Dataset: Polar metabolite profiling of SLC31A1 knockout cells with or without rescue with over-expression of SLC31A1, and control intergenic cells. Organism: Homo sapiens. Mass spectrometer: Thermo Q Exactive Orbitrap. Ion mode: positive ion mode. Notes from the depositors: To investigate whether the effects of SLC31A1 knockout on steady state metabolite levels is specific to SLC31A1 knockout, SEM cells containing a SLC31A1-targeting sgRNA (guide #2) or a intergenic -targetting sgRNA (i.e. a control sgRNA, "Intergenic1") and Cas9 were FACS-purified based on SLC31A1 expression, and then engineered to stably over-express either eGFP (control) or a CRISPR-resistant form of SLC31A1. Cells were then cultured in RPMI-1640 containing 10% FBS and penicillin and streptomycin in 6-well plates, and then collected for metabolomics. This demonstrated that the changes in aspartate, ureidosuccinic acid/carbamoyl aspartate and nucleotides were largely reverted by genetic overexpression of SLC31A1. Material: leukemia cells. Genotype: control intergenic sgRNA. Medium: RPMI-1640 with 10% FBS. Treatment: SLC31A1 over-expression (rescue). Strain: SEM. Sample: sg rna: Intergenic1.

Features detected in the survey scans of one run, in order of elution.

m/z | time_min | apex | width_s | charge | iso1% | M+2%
484.896 | 19.68 | 3.8e5 | 16 | - | - | -
888.710 | 19.71 | 3.9e5 | 11 | - | - | -
812.304 | 19.74 | 3.1e5 | 13 | - | - | -
729.794 | 19.76 | 1.3e6 | 16 | - | - | -
866.761 | 19.76 | 1.1e6 | 19 | - | - | -
780.804 | 19.79 | 1.5e6 | 17 | - | - | -
718.803 | 19.79 | 1.3e6 | 17 | - | - | -
645.812 | 19.79 | 9.1e5 | 19 | - | - | -
793.767 | 19.79 | 8.9e5 | 16 | - | - | -
128.916 | 19.79 | 8.6e5 | 13 | - | - | -
762.767 | 19.79 | 7.6e5 | 21 | - | - | -
815.748 | 19.79 | 7.3e5 | 17 | - | - | -
868.733 | 19.79 | 3.7e5 | 10 | - | - | -
791.794 | 19.82 | 1.7e6 | 19 | - | - | -
813.776 | 19.82 | 1.6e6 | 16 | - | - | -
855.768 | 19.82 | 1.2e6 | 16 | - | - | -
848.722 | 19.82 | 1.1e6 | 16 | - | - | -
594.805 | 19.82 | 1.0e6 | 17 | - | - | -
771.785 | 19.82 | 9.8e5 | 19 | - | - | -
593.807 | 19.82 | 9.1e5 | 19 | - | - | -
941.722 | 19.82 | 4.1e5 | 16 | - | - | -
731.756 | 19.82 | 4.0e5 | 13 | - | - | -
943.692 | 19.82 | 3.8e5 | 14 | - | - | -
896.288 | 19.82 | 3.3e5 | 17 | - | - | -
128.957 | 19.84 | 3.1e6 | 17 | - | - | -
824.767 | 19.84 | 1.5e6 | 13 | - | - | -
875.777 | 19.84 | 1.4e6 | 17 | - | - | -
917.768 | 19.84 | 1.2e6 | 16 | - | - | -
864.786 | 19.84 | 1.2e6 | 19 | - | - | -
837.731 | 19.84 | 1.2e6 | 13 | - | - | -
625.789 | 19.84 | 1.1e6 | 14 | - | - | -
888.742 | 19.84 | 7.1e5 | 16 | - | - | -
921.713 | 19.84 | 4.6e5 | 8 | - | - | -
772.287 | 19.84 | 3.9e5 | 10 | - | - | -
678.815 | 19.84 | 3.3e5 | 16 | - | - | -
907.780 | 19.87 | 5.6e5 | 17 | - | - | -
656.802 | 19.90 | 1.1e6 | 19 | - | - | -
895.786 | 19.90 | 7.5e5 | 17 | - | - | -
